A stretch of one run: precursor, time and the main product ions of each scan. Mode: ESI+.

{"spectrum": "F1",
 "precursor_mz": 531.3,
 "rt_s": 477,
 "ions": [[119.1, 100], [375.5, 58], [176.0, 52], [343.9, 48], [263.1, 46], [429.3, 45], [411.8, 44], [506.8, 43], [531.4, 42], [446.9, 42], [350.5, 41], [379.9, 41], [435.0, 39], [422.8, 39], [262.9, 38], [133.1, 36], [344.8, 36], [364.9, 36], [390.9, 36], [306.9, 35], [395.1, 34], [398.8, 34], [438.9, 34], [511.9, 33], [388.3, 31], [407.0, 31], [468.8, 31], [409.0, 31], [529.4, 30], [416.9, 29], [473.4, 29], [171.1, 28], [339.2, 27], [442.0, 26], [531.4, 26], [328.9, 26]]}

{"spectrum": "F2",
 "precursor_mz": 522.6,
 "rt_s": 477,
 "ions": [[522.6, 100], [510.0, 19], [522.7, 19], [369.5, 16], [507.5, 16], [420.9, 15], [339.2, 13], [257.2, 12], [507.4, 12], [354.9, 12], [195.1, 11], [452.9, 11], [455.3, 11], [352.9, 10], [360.9, 10], [442.5, 10], [191.0, 10], [451.5, 9], [402.8, 9], [475.0, 9], [326.9, 9], [462.9, 9], [306.3, 8], [391.9, 8], [456.8, 8], [482.2, 8], [436.8, 7], [484.8, 7], [390.8, 7], [522.3, 7], [292.9, 7], [368.3, 7], [456.8, 7], [433.9, 7], [520.3, 7], [382.9, 6]]}

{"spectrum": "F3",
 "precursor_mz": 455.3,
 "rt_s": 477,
 "ions": [[455.3, 100], [339.2, 28], [185.1, 26], [166.1, 24], [331.2, 24], [224.0, 23], [278.9, 23], [380.9, 23], [211.1, 22], [354.2, 21], [320.9, 21], [335.8, 21], [125.0, 21], [274.9, 20], [244.9, 20], [306.0, 20], [419.4, 20], [295.9, 19], [226.9, 19], [310.9, 19], [296.2, 19], [296.1, 18], [267.0, 18], [259.0, 17], [264.3, 17], [313.2, 17], [334.8, 17], [382.9, 17], [396.9, 17], [366.9, 16], [453.3, 16], [321.9, 15], [376.8, 15], [317.0, 15], [302.1, 14], [333.0, 14]]}

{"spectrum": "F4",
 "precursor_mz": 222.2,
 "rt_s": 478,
 "ions": [[159.0, 100], [141.0, 72], [138.9, 47], [153.0, 46], [200.0, 44], [171.0, 39], [177.0, 38], [96.9, 37], [169.0, 36], [132.9, 32], [209.9, 32], [153.6, 30], [134.9, 29], [141.3, 20], [105.2, 10]]}

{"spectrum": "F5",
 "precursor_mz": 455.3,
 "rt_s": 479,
 "ions": [[455.3, 100], [427.8, 17], [310.9, 16], [303.9, 15], [373.6, 15], [339.2, 14], [404.9, 14], [125.0, 14], [326.9, 14], [331.2, 12], [165.1, 11], [311.2, 11], [302.1, 11], [368.8, 11], [324.9, 10], [183.1, 10], [347.3, 10], [383.2, 10], [422.8, 10], [258.0, 10], [428.3, 10], [455.2, 10], [342.9, 9], [230.9, 9], [313.2, 9], [318.9, 8], [369.2, 8], [455.5, 8], [153.1, 8], [407.9, 8], [455.0, 8], [174.1, 7], [388.3, 7], [278.9, 7], [61.3, 7], [413.7, 6]]}

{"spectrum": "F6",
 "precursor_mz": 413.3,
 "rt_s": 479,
 "ions": [[337.2, 100], [319.2, 72], [388.9, 56], [370.9, 46], [150.0, 41], [380.3, 40], [322.1, 36], [220.9, 36], [370.2, 36], [331.2, 35], [313.2, 35], [301.1, 33], [195.1, 32], [338.2, 32], [371.2, 32], [209.0, 32], [339.2, 32], [324.0, 31], [270.7, 30], [375.5, 30], [247.2, 30], [397.2, 29], [394.9, 28], [285.1, 28], [334.9, 27], [341.2, 27], [249.3, 27], [114.0, 26], [315.9, 26], [350.9, 26], [371.9, 26], [413.3, 26], [141.0, 26], [162.9, 26], [302.2, 25], [310.9, 25]]}

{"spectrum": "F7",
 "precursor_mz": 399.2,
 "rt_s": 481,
 "ions": [[147.1, 100], [399.2, 27], [353.4, 24], [295.2, 23], [183.1, 22], [271.9, 22], [117.1, 21], [271.0, 21], [155.0, 20], [376.3, 20], [137.1, 19], [314.9, 19], [161.1, 18], [316.9, 18], [327.0, 18], [148.1, 18], [140.0, 17], [339.2, 17], [399.3, 17], [163.0, 17], [268.9, 17], [243.1, 16], [159.0, 15], [250.4, 15], [393.0, 14], [156.1, 14], [319.2, 13], [194.9, 13], [321.2, 13], [119.1, 12], [187.1, 12], [294.9, 12], [304.9, 12]]}

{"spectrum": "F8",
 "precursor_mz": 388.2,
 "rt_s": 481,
 "ions": [[147.1, 100], [161.1, 47], [334.0, 44], [330.4, 43], [105.1, 42], [365.0, 40], [236.2, 39], [299.1, 39], [357.1, 37], [370.9, 36], [325.2, 34], [335.9, 33], [301.7, 32], [275.2, 29], [323.9, 28], [257.1, 27], [320.9, 27], [383.0, 27], [224.9, 26], [242.9, 26], [284.9, 25], [189.2, 24], [161.1, 23], [281.1, 23], [305.2, 23], [278.9, 23], [342.9, 22], [386.4, 21], [297.9, 20], [323.2, 20], [386.1, 17], [260.1, 15]]}

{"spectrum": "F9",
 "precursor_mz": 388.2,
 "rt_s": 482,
 "ions": [[147.1, 100], [161.1, 50], [328.1, 30], [224.9, 28], [188.9, 26], [348.9, 26], [365.1, 26], [209.1, 26], [386.3, 24], [283.9, 22], [327.6, 21], [366.1, 21], [115.1, 20], [291.9, 20], [292.1, 20], [148.1, 19], [356.1, 18], [246.6, 18], [336.9, 18], [345.2, 18], [149.0, 17], [272.9, 17], [337.9, 17], [212.9, 16], [385.2, 16], [190.2, 16], [388.4, 16], [199.1, 15], [386.4, 15], [320.9, 15], [277.9, 14], [264.3, 13], [189.2, 13]]}

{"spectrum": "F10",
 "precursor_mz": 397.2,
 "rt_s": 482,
 "ions": [[147.1, 100], [365.1, 32], [340.9, 31], [148.1, 23], [189.2, 23], [133.1, 22], [356.1, 20], [360.9, 20], [347.1, 19], [91.1, 18], [299.9, 18], [363.2, 17], [357.1, 15], [253.0, 14], [374.1, 14], [330.9, 14], [284.9, 13], [344.2, 13], [115.1, 13], [155.1, 13], [248.9, 13], [190.2, 13], [267.2, 13], [327.1, 13], [262.9, 12], [293.9, 12], [295.9, 12], [374.9, 12], [279.1, 12], [344.2, 12], [329.9, 11], [269.2, 11], [336.9, 11], [181.1, 11], [285.2, 11], [358.7, 11]]}

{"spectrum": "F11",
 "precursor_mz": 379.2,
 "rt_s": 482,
 "ions": [[147.1, 100], [183.3, 38], [278.9, 37], [279.9, 37], [377.2, 34], [323.1, 33], [273.2, 33], [276.1, 33], [298.9, 31], [149.1, 31], [207.1, 30], [334.1, 30], [295.9, 29], [331.9, 28], [128.0, 27], [312.9, 27], [129.0, 27], [365.2, 26], [218.1, 26], [105.1, 25], [240.9, 25], [271.3, 25], [280.6, 25], [318.9, 25], [314.9, 24], [319.1, 24], [350.9, 24], [251.0, 23], [300.2, 23], [349.4, 23], [133.1, 23], [223.1, 23], [238.1, 23], [316.9, 23], [106.1, 22], [258.9, 22]]}

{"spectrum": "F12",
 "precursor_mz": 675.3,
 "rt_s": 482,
 "ions": [[637.3, 100], [581.2, 76], [638.3, 43], [525.2, 23], [546.8, 21], [582.3, 18], [504.3, 17], [527.8, 17], [568.8, 17], [636.0, 17], [184.1, 16], [659.3, 16], [360.9, 14], [469.2, 14], [526.8, 14], [564.8, 14], [176.1, 13], [498.8, 13], [352.9, 12], [393.1, 12], [675.3, 12], [333.0, 11], [426.3, 11], [189.2, 11], [490.9, 11], [548.8, 11], [409.2, 10], [643.7, 10], [582.1, 10], [675.4, 10], [400.2, 10], [579.8, 10], [648.4, 10], [266.0, 10], [446.8, 10], [531.3, 10]]}

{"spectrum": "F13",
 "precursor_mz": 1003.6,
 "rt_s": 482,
 "ions": [[659.3, 100], [660.3, 62], [661.3, 43], [364.2, 28], [367.2, 27], [677.3, 26], [365.1, 22], [659.0, 21], [277.2, 19], [351.2, 19], [366.2, 18], [661.3, 17], [659.4, 16], [824.7, 16], [652.8, 16], [322.9, 16], [675.5, 16], [660.2, 15], [728.3, 15], [371.3, 15], [944.2, 14], [630.8, 13], [659.6, 13], [369.2, 13], [852.6, 13], [1000.5, 12], [366.9, 12], [368.2, 12], [370.2, 12], [659.5, 12], [764.0, 12], [860.2, 12], [369.3, 12], [701.3, 12], [863.3, 12], [944.0, 12]]}

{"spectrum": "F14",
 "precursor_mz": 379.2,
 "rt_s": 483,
 "ions": [[147.1, 100], [166.5, 71], [295.9, 69], [297.9, 67], [365.2, 66], [316.9, 61], [240.9, 60], [253.9, 58], [327.0, 58], [176.9, 56], [214.8, 56], [312.9, 54], [379.2, 53], [332.9, 51], [319.1, 50], [331.2, 50], [284.9, 50], [188.9, 47], [198.9, 46], [346.9, 46], [330.9, 45], [338.9, 45], [248.9, 44], [313.2, 44], [318.9, 44], [352.9, 44], [348.9, 43], [359.9, 41], [295.2, 40], [203.1, 38], [264.9, 37], [313.9, 35], [312.9, 34], [344.9, 33], [149.3, 32], [293.9, 32]]}

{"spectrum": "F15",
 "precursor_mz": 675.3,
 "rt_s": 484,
 "ions": [[637.3, 100], [675.3, 35], [581.3, 31], [184.1, 30], [193.1, 26], [482.8, 24], [289.1, 23], [654.8, 23], [581.9, 22], [542.3, 22], [672.4, 21], [286.3, 21], [542.8, 21], [638.3, 21], [576.8, 20], [675.4, 20], [161.0, 20], [475.8, 20], [387.3, 20], [614.8, 19], [223.1, 19], [675.5, 19], [367.2, 18], [393.9, 18], [525.2, 18], [535.7, 17], [554.8, 15], [266.3, 13], [428.8, 12], [516.8, 12], [403.5, 11], [660.3, 11], [640.9, 10], [416.3, 10], [637.4, 9], [637.8, 7]]}

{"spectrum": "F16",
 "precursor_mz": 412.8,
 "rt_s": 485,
 "ions": [[319.2, 100], [337.2, 68], [139.1, 45], [295.2, 40], [345.2, 40], [230.9, 39], [149.5, 37], [313.2, 37], [163.0, 36], [223.1, 36], [141.0, 33], [368.9, 32], [313.9, 32], [346.2, 31], [363.2, 31], [370.9, 31], [271.2, 30], [352.9, 30], [243.0, 28], [306.9, 28], [321.2, 28], [165.0, 28], [316.9, 28], [354.9, 28], [322.3, 27], [331.2, 27], [245.1, 27], [359.3, 26], [365.0, 26], [347.3, 25], [226.9, 24], [339.2, 24], [235.0, 24], [295.2, 24], [338.2, 24], [367.0, 24]]}

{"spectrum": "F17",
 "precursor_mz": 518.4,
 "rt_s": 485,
 "ions": [[516.4, 100], [518.3, 67], [253.2, 54], [382.9, 48], [487.1, 47], [246.1, 43], [497.7, 42], [508.0, 42], [452.8, 39], [396.9, 38], [130.0, 38], [252.1, 37], [439.8, 36], [490.8, 36], [515.4, 36], [451.5, 34], [450.8, 34], [324.9, 32], [231.1, 28], [420.9, 26], [438.8, 26], [441.9, 26], [446.9, 26], [469.0, 26], [500.8, 26], [502.0, 26], [516.7, 26], [431.9, 25], [515.4, 24], [388.9, 24], [384.9, 23], [431.2, 23], [394.9, 22], [487.2, 22], [407.9, 21], [271.0, 20]]}

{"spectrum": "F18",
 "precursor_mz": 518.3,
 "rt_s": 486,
 "ions": [[515.4, 100], [518.4, 44], [515.3, 42], [301.2, 38], [433.5, 35], [368.9, 33], [437.8, 32], [363.9, 31], [442.5, 30], [381.3, 29], [454.8, 29], [357.2, 29], [380.9, 28], [402.8, 28], [415.3, 28], [159.0, 28], [223.1, 27], [447.8, 26], [301.9, 26], [309.1, 26], [305.2, 25], [207.1, 24], [227.0, 23], [516.4, 23], [398.8, 22], [135.0, 22], [516.3, 22], [414.8, 21], [516.3, 21], [518.4, 21], [313.2, 21], [55.3, 20], [367.2, 19], [382.3, 19], [323.2, 18], [405.2, 18]]}

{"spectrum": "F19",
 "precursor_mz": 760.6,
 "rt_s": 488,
 "ions": [[184.1, 100], [135.0, 22], [388.2, 22], [542.8, 22], [303.2, 22], [339.3, 22], [104.1, 20], [173.0, 19], [227.0, 18], [758.6, 18], [760.6, 17], [481.2, 17], [510.8, 17], [473.3, 16], [577.5, 16], [605.8, 16], [486.9, 15], [512.9, 15], [760.6, 15], [565.8, 14], [599.8, 14], [657.4, 13], [399.2, 13], [739.3, 13], [517.3, 13], [492.9, 12], [717.1, 12], [735.8, 12], [552.5, 12], [576.8, 12], [756.5, 12], [323.2, 12], [616.7, 12], [242.9, 11], [758.4, 11], [535.8, 10]]}

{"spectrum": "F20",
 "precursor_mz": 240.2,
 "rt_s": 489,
 "ions": [[200.0, 100], [129.1, 93], [200.1, 88], [198.1, 79], [141.0, 74], [123.0, 73], [151.0, 66], [182.0, 66], [198.1, 59], [214.1, 51], [121.1, 32]]}

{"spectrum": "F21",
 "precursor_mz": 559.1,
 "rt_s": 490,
 "ions": [[559.1, 100], [310.9, 30], [559.4, 29], [244.9, 28], [473.3, 28], [511.7, 27], [418.9, 25], [320.9, 24], [420.9, 23], [209.1, 23], [292.9, 22], [225.1, 22], [496.8, 20], [513.1, 20], [559.2, 20], [356.1, 18], [395.2, 18], [330.9, 17], [403.1, 17], [291.2, 16], [434.9, 16], [536.2, 16], [399.2, 16], [478.3, 16], [557.5, 16], [495.1, 15], [540.7, 15], [321.0, 15], [504.3, 15], [330.9, 15], [425.8, 15], [474.8, 15], [550.2, 15], [201.0, 14], [312.9, 14], [432.8, 14]]}

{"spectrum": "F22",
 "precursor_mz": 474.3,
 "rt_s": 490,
 "ions": [[135.0, 100], [471.3, 84], [286.6, 81], [393.9, 78], [411.2, 71], [431.2, 71], [336.9, 68], [440.8, 68], [471.2, 68], [386.8, 67], [258.2, 63], [251.2, 61], [400.0, 61], [328.1, 58], [413.3, 58], [442.2, 58], [472.4, 58], [257.2, 57], [308.3, 56], [474.2, 56], [219.9, 53], [221.2, 52], [433.3, 52], [257.3, 51], [420.2, 51], [431.2, 51], [387.2, 47], [272.9, 46], [380.8, 46], [405.2, 44], [474.3, 44], [193.1, 43], [304.2, 43], [410.9, 42], [415.2, 33], [49.7, 30]]}

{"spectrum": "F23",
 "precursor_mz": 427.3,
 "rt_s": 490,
 "ions": [[427.3, 100], [121.1, 33], [145.0, 30], [361.2, 27], [159.0, 26], [177.0, 26], [250.3, 25], [295.2, 25], [335.2, 25], [343.9, 25], [315.2, 24], [297.1, 24], [369.2, 24], [331.2, 23], [422.3, 23], [303.2, 23], [380.9, 23], [199.0, 20], [232.9, 20], [372.9, 20], [405.3, 20], [427.3, 20], [292.9, 19], [404.3, 19], [237.1, 18], [247.1, 18], [297.2, 18], [360.9, 18], [400.9, 18], [313.2, 17], [163.0, 17], [301.2, 13], [226.9, 12], [355.2, 11], [423.9, 10], [425.5, 6]]}

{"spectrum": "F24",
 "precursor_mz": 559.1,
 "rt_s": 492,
 "ions": [[301.2, 100], [559.1, 30], [302.2, 28], [308.9, 27], [313.2, 25], [425.8, 25], [241.9, 24], [288.9, 23], [559.4, 23], [477.2, 21], [139.0, 21], [379.5, 21], [277.3, 20], [281.2, 20], [303.2, 20], [443.2, 19], [337.2, 19], [373.2, 18], [491.4, 18], [331.9, 17], [386.5, 17], [431.2, 17], [377.3, 16], [236.1, 16], [353.2, 16], [320.2, 15], [401.2, 15], [559.0, 15], [233.1, 15], [381.9, 15], [547.0, 15], [330.9, 14], [239.1, 12], [220.9, 11], [374.2, 11], [542.8, 11]]}

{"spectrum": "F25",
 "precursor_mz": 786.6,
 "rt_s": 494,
 "ions": [[184.1, 100], [185.1, 12], [786.6, 10], [186.1, 6], [784.6, 5], [367.3, 4], [253.7, 4], [128.8, 4], [147.0, 4], [147.1, 3], [603.5, 3], [603.1, 3], [567.9, 3]]}

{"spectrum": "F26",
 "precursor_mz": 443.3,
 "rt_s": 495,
 "ions": [[341.2, 100], [359.2, 62], [323.2, 48], [177.0, 23], [131.0, 23], [342.2, 20], [151.2, 20], [360.3, 17], [137.0, 14], [358.1, 13], [163.2, 13], [299.2, 13], [345.2, 13], [123.0, 11], [125.0, 11], [354.2, 11], [303.9, 11], [334.9, 11], [325.2, 11], [443.3, 11], [144.1, 11], [319.2, 11], [341.9, 11], [113.0, 10], [360.9, 10], [214.0, 10], [227.6, 10], [352.1, 10], [99.0, 10], [233.0, 10], [221.1, 9], [290.9, 9], [313.2, 9], [364.2, 9], [391.3, 9], [393.3, 9]]}

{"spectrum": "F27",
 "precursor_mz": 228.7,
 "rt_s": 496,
 "ions": [[131.0, 100], [227.1, 49], [185.1, 40], [98.0, 37], [133.1, 35], [168.1, 35], [149.0, 34], [113.0, 34], [211.1, 32], [95.1, 31], [99.0, 30], [110.1, 30], [151.1, 30], [157.1, 28], [173.0, 25], [158.0, 19], [123.1, 18], [168.5, 14]]}

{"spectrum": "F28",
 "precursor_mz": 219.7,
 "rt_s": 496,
 "ions": [[131.0, 100], [149.0, 55], [99.0, 23], [113.0, 22], [218.1, 16], [115.0, 14], [118.5, 14], [95.1, 13], [109.1, 12], [98.0, 12], [157.1, 12], [117.0, 11], [133.0, 11], [167.0, 11], [133.0, 10], [181.0, 10], [153.0, 9], [101.0, 7], [115.9, 7], [81.6, 6], [140.4, 5], [131.2, 5], [131.7, 4]]}

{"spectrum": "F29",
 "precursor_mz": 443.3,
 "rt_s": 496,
 "ions": [[341.2, 100], [323.2, 80], [359.2, 76], [324.2, 25], [342.2, 21], [177.0, 17], [377.2, 15], [360.3, 12], [136.7, 11], [345.2, 10], [227.4, 10], [289.2, 10], [399.3, 10], [325.2, 9], [96.1, 9], [131.0, 9], [326.4, 8], [222.9, 8], [181.1, 8], [327.2, 8], [334.9, 8], [348.0, 8], [363.3, 8], [125.0, 8], [361.2, 8], [165.0, 7], [384.3, 7], [378.8, 7], [391.3, 7], [441.3, 7], [321.2, 7], [329.7, 7], [340.2, 7], [391.2, 7], [265.3, 7], [341.3, 6]]}

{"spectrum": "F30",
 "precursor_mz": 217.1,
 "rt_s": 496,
 "ions": [[131.0, 100], [149.0, 73], [217.1, 45], [113.0, 32], [201.1, 26], [166.6, 22], [117.0, 22], [166.1, 22], [136.9, 21], [95.1, 19], [99.1, 19], [201.0, 19], [101.0, 18], [99.0, 18], [83.0, 15], [167.0, 12], [175.0, 11], [200.9, 9], [131.3, 5], [131.3, 5]]}

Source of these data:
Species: Homo sapiens
Acquired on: maXis
Preparation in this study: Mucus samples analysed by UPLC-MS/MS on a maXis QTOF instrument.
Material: sinus mucus
Project: CF sinusitis samples
